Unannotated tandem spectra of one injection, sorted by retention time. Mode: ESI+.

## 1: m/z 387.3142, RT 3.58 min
#Mass,Relative intensity
178.120,26
205.131,100
206.133,12

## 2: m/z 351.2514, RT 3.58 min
#Mass,Relative intensity
75.894,53
91.056,69
105.067,75
164.048,47
164.101,52
172.081,67
183.021,50
234.128,60
274.213,50
293.172,61
308.225,53
333.198,100
334.210,84
349.200,64

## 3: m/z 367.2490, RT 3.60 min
#Mass,Relative intensity
105.070,15
107.087,13
145.096,18
183.152,14
205.142,11
206.078,14
251.125,100
265.131,10
293.132,21
295.103,11
309.171,10
347.187,12
349.196,35
365.195,60

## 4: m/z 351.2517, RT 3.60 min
#Mass,Relative intensity
73.049,23
88.897,23
108.017,22
133.062,21
143.086,21
167.067,34
193.087,20
251.130,44
280.146,22
289.178,22
331.159,21
333.201,100
349.160,44
349.193,53

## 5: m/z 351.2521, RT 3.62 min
#Mass,Relative intensity
63.081,28
105.069,26
115.054,35
135.071,26
235.094,33
250.107,26
251.125,55
263.163,34
293.174,60
305.138,29
333.203,71
334.206,38
349.159,58
349.192,100

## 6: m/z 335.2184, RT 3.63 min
#Mass,Relative intensity
136.040,47
137.063,100
145.116,51
165.099,52
181.069,48
183.020,53
183.084,59
195.134,49
198.070,56
201.046,56
209.054,48
222.065,50
235.093,68
295.974,50

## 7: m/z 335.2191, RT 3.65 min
#Mass,Relative intensity
115.080,49
119.083,61
159.209,58
164.071,48
167.066,100
190.064,56
192.123,52
199.067,50
211.072,52
239.071,50
240.104,59
256.144,53
277.179,75
333.154,48

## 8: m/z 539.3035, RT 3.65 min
#Mass,Relative intensity
91.054,20
151.040,21
167.106,19
205.125,20
249.147,27
267.119,23
285.151,19
295.149,20
329.079,23
395.205,24
477.242,100
478.253,35
481.228,20
537.314,80

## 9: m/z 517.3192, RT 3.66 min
#Mass,Relative intensity
95.086,15
109.063,10
109.101,100
121.101,12
123.080,12
133.101,21
135.117,47
137.095,35
151.110,20
151.148,21
175.150,23
193.158,35
211.167,23
279.136,10

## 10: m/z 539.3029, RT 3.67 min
#Mass,Relative intensity
164.114,19
173.135,17
175.118,19
181.050,21
189.126,18
221.095,17
265.093,17
391.204,23
398.226,18
421.224,21
477.237,31
519.325,17
537.303,55
537.336,100

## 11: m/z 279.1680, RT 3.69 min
#Mass,Relative intensity
103.054,29
107.048,35
115.053,81
129.068,45
131.045,31
154.080,31
189.070,33
190.073,33
191.082,38
194.073,29
211.074,100
222.072,29
225.096,28
238.094,36

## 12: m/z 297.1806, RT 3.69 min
#Mass,Relative intensity
103.051,58
107.085,24
117.071,23
124.990,25
131.086,24
165.074,49
199.072,41
211.072,100
212.081,40
225.091,30
237.087,40
241.090,21
295.148,74
295.200,23

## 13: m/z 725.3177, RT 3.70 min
#Mass,Relative intensity
129.068,100
133.103,84
151.072,69
175.111,67
181.049,81
189.128,82
193.092,70
211.132,100
223.130,81
367.212,72
383.142,84
467.220,74
721.393,89
723.381,73

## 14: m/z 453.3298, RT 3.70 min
#Mass,Relative intensity
161.064,10
175.135,9
225.111,18
230.141,9
249.138,12
251.126,10
265.082,12
267.125,10
335.145,13
433.253,27
434.263,10
435.274,38
436.268,22
451.266,100

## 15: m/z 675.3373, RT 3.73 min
#Mass,Relative intensity
125.060,5
137.060,11
151.040,100
152.043,8
169.049,8
181.050,13
295.080,5
313.089,7

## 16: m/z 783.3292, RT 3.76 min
#Mass,Relative intensity
95.062,30
121.080,25
123.091,28
131.098,35
135.091,27
139.064,25
151.092,37
188.137,28
201.149,32
219.158,28
261.174,25
365.124,30
437.290,39
783.328,100

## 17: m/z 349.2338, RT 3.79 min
#Mass,Relative intensity
88.998,11
105.081,18
106.072,10
109.076,10
121.114,10
145.081,11
193.139,18
205.101,21
223.073,10
249.148,10
264.234,14
333.212,11
347.219,15
349.234,100

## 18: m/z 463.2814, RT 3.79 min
#Mass,Relative intensity
107.060,87
108.061,51
109.113,29
131.062,100
144.075,45
145.077,65
173.077,65
173.116,31
178.100,26
187.132,25
283.203,42
447.285,28
461.298,26
463.276,84

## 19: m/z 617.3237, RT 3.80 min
#Mass,Relative intensity
105.064,15
123.073,17
168.074,16
173.057,21
177.092,18
184.075,17
205.089,18
296.120,17
315.078,16
365.197,16
417.144,15
437.216,29
615.236,100
615.315,19

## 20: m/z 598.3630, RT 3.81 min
#Mass,Relative intensity
105.071,4
107.051,4
125.000,10
167.070,5
184.074,100
185.076,6
595.344,10
596.345,6
598.363,6

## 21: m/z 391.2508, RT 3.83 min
#Mass,Relative intensity
95.046,28
110.974,22
123.009,29
171.100,26
199.096,26
213.111,34
221.110,24
251.120,28
258.138,23
333.170,23
334.171,23
373.199,36
374.213,22
389.252,100

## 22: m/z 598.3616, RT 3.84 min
#Mass,Relative intensity
151.077,14
159.115,18
167.071,19
173.096,19
184.073,100
241.102,14
264.169,14
267.159,15
269.089,13
293.183,13
335.184,17
351.202,13
595.350,40
596.348,23

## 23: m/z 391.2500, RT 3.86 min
#Mass,Relative intensity
107.084,77
121.067,74
122.029,74
147.083,55
148.083,62
217.086,57
221.105,63
251.124,77
258.133,56
277.083,64
331.187,57
333.168,57
373.206,100
389.250,52

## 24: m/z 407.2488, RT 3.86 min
#Mass,Relative intensity
105.072,12
107.084,15
154.051,8
167.071,10
226.117,12
235.133,10
251.125,100
265.143,15
276.163,8
293.138,17
335.178,8
389.189,13
405.193,10
405.221,14

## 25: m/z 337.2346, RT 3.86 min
#Mass,Relative intensity
82.102,24
122.062,43
123.042,27
128.064,25
136.082,25
152.038,31
163.077,24
165.023,24
187.099,26
191.072,36
194.108,23
195.092,26
335.144,38
335.184,100

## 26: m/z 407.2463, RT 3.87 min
#Mass,Relative intensity
107.087,21
123.046,19
149.059,16
233.113,17
247.094,15
251.125,100
252.130,25
265.140,21
293.137,17
351.220,15
389.193,24
390.191,17
405.185,19
405.226,22

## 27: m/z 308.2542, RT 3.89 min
#Mass,Relative intensity
91.057,16
94.063,18
122.059,99
123.068,43
136.075,100
150.090,18
179.128,38
189.128,19
192.136,43
193.147,19
206.152,16
262.219,18
290.211,71
291.212,31

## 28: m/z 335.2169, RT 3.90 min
#Mass,Relative intensity
91.060,42
105.069,43
109.070,37
124.058,40
133.055,37
138.026,37
163.071,37
164.068,37
185.108,40
187.118,47
193.084,39
194.066,44
235.109,41
333.167,100

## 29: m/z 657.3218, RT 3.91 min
#Mass,Relative intensity
107.049,6
133.065,6
140.047,6
149.059,7
154.080,7
169.088,7
181.049,100
182.052,11
184.074,12
207.066,6
221.074,6
335.181,11
347.120,6
351.212,8

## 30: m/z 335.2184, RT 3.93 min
#Mass,Relative intensity
92.979,69
135.044,69
151.030,67
167.824,64
175.072,66
183.107,66
189.128,69
216.105,88
218.083,67
225.056,89
249.108,64
251.131,66
333.166,100
333.204,89

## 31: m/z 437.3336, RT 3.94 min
#Mass,Relative intensity
105.070,27
125.098,25
131.049,21
137.058,22
200.118,18
220.055,14
239.109,16
269.120,16
377.228,16
393.261,14
419.265,43
420.277,24
435.234,100
435.262,51

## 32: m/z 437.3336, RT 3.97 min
#Mass,Relative intensity
103.058,11
143.087,12
197.101,12
209.082,18
235.095,12
237.110,11
265.147,15
349.198,16
378.226,11
419.277,34
434.267,12
435.238,100
435.267,50
435.311,13

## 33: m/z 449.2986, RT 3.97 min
#Mass,Relative intensity
111.043,51
111.080,52
140.081,59
155.106,61
167.071,53
171.100,53
183.106,96
205.121,51
227.127,98
251.134,66
335.185,94
405.205,52
431.238,77
433.257,100

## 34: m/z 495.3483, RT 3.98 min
#Mass,Relative intensity
119.083,17
120.086,17
121.102,20
125.095,25
135.079,16
145.104,18
149.097,29
207.136,17
209.137,18
291.116,18
319.182,19
321.167,61
475.262,40
493.276,100

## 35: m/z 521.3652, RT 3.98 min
#Mass,Relative intensity
130.072,27
135.081,18
151.072,18
153.091,18
187.075,18
265.091,21
265.133,23
267.160,17
279.156,17
349.193,28
351.211,18
429.257,19
443.191,19
519.290,100

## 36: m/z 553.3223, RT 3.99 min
#Mass,Relative intensity
109.101,5
142.026,5
153.054,8
155.074,6
181.050,100
182.050,10
184.073,6
193.158,6
211.065,11
211.170,5
325.096,7
533.312,8
551.316,19
553.329,17

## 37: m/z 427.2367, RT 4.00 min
#Mass,Relative intensity
95.087,97
109.033,53
111.078,53
119.087,51
123.078,52
135.084,46
158.045,42
177.058,100
213.128,42
225.111,44
245.160,46
267.119,42
351.217,74
352.206,44

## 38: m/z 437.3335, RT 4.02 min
#Mass,Relative intensity
91.052,10
105.072,15
117.070,13
123.044,13
159.127,11
171.113,11
279.155,11
377.242,11
393.222,10
418.259,10
419.274,26
434.265,10
435.232,100
435.271,81

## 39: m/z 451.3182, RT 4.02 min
#Mass,Relative intensity
157.089,17
240.133,16
249.142,17
251.122,29
251.159,26
252.164,18
257.087,15
277.139,18
322.169,18
333.161,17
335.185,36
393.224,16
433.251,49
449.248,100

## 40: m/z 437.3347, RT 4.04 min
#Mass,Relative intensity
148.123,18
191.105,16
195.065,19
205.081,15
209.127,19
251.121,22
251.160,19
252.159,17
279.158,15
417.225,19
417.263,25
419.275,29
435.236,100
435.265,82

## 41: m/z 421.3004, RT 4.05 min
#Mass,Relative intensity
91.060,14
123.040,18
130.076,17
133.062,17
136.079,17
141.075,21
167.107,19
197.142,14
201.095,16
217.144,15
307.149,15
351.218,16
361.189,22
419.243,100

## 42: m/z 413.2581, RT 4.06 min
#Mass,Relative intensity
131.086,73
147.120,80
148.048,80
157.096,87
167.069,100
252.165,68
255.098,68
265.139,64
277.189,69
325.170,77
326.187,70
393.207,63
410.256,66
411.267,74

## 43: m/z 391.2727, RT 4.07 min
#Mass,Relative intensity
125.094,46
136.049,72
147.046,44
157.088,73
171.102,100
203.129,74
213.114,45
217.141,62
227.126,69
235.097,57
245.139,47
249.146,47
389.187,56
389.234,63

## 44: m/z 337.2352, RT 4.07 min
#Mass,Relative intensity
67.037,19
107.083,22
119.086,20
128.065,21
145.111,21
167.070,54
179.073,31
194.119,21
205.103,20
249.143,28
273.204,23
291.159,23
319.190,44
335.181,100

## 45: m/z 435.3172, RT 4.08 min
#Mass,Relative intensity
123.050,31
159.095,31
165.100,45
181.064,31
267.179,46
291.210,34
335.208,100
365.252,30
377.246,29
378.253,28
417.286,87
419.305,72
433.257,91
433.290,87

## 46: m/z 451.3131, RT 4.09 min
#Mass,Relative intensity
251.144,19
251.181,21
279.175,14
290.231,15
333.223,17
335.207,100
336.206,33
349.218,15
364.238,15
377.219,25
393.254,18
393.283,16
433.291,29
449.279,60

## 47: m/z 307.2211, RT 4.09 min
#Mass,Relative intensity
71.984,65
95.055,58
99.085,58
105.075,100
129.085,58
131.100,56
133.112,56
145.114,80
166.107,68
168.086,58
193.139,63
229.115,69
261.180,65
290.229,76

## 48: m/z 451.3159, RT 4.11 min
#Mass,Relative intensity
161.104,20
163.124,15
223.146,14
251.144,23
267.172,16
309.190,17
318.199,14
335.207,100
336.210,49
349.222,24
377.229,30
393.255,45
433.281,50
449.282,46

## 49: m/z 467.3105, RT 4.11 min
#Mass,Relative intensity
149.104,37
167.115,23
187.129,23
191.119,26
231.118,24
233.130,23
251.145,100
252.140,29
261.126,23
265.157,39
267.176,24
309.184,28
447.267,23
465.292,31

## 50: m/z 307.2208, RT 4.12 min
#Mass,Relative intensity
91.060,72
116.074,77
116.848,95
130.088,69
143.085,86
147.085,100
160.093,76
185.146,69
205.138,74
209.121,74
223.120,89
230.188,70
263.180,99
305.198,78

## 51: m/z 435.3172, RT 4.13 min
#Mass,Relative intensity
136.087,17
149.058,19
161.092,34
171.101,19
179.086,23
185.132,18
221.080,20
251.127,47
335.185,100
336.185,21
377.230,21
417.257,40
433.221,39
433.256,75

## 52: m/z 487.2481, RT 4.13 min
#Mass,Relative intensity
107.049,30
118.041,19
146.036,21
147.081,15
153.056,40
161.060,14
163.039,19
177.055,47
178.061,81
185.094,18
191.072,14
245.082,14
325.142,100
326.146,24

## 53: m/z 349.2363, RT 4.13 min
#Mass,Relative intensity
107.085,98
109.072,71
149.093,81
156.148,83
186.102,76
187.981,64
191.058,64
195.108,67
220.135,65
233.982,63
237.129,65
251.125,100
267.124,64
305.057,61

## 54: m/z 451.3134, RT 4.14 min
#Mass,Relative intensity
125.095,23
251.126,54
251.154,19
291.158,23
309.169,41
335.183,100
336.187,18
349.200,18
377.191,35
393.223,43
433.254,26
434.261,14
449.247,49
449.291,18

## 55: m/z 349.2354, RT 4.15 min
#Mass,Relative intensity
105.072,35
106.867,35
121.071,35
125.067,39
135.079,33
147.083,36
163.069,34
171.120,33
191.168,36
197.134,45
243.088,44
251.125,100
277.215,34
347.177,39

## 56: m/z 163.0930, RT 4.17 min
#Mass,Relative intensity
87.119,11
91.975,5
102.039,8
103.054,17
105.033,100
106.034,20
115.105,7
117.070,11
131.074,12

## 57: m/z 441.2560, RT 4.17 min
#Mass,Relative intensity
123.042,16
153.093,16
163.105,17
167.084,17
167.108,13
171.097,15
197.075,18
211.095,20
231.121,22
245.115,15
253.104,23
261.106,100
267.120,21
438.289,14

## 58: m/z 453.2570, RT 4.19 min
#Mass,Relative intensity
107.083,13
133.100,12
171.099,19
209.078,46
251.124,29
265.142,17
267.123,15
335.183,25
336.188,14
433.251,39
434.253,11
450.252,23
451.217,20
451.267,100

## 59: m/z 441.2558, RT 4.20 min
#Mass,Relative intensity
95.050,26
147.121,33
161.162,30
163.152,27
165.122,29
179.062,28
223.154,26
243.162,26
253.109,41
261.108,100
267.119,35
275.130,32
304.695,27
439.274,31

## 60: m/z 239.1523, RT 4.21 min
#Mass,Relative intensity
77.927,8
85.085,8
105.034,100
106.042,8
107.053,9
125.057,9
125.901,9
130.061,9
141.070,15
151.091,9
155.193,11
163.076,35
178.090,11
227.065,9

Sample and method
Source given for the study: LapTop
MS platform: maXis
Study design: 47 runs from 96-well plate positions, measured on a maXis instrument.
Project: LapTop v2
Repository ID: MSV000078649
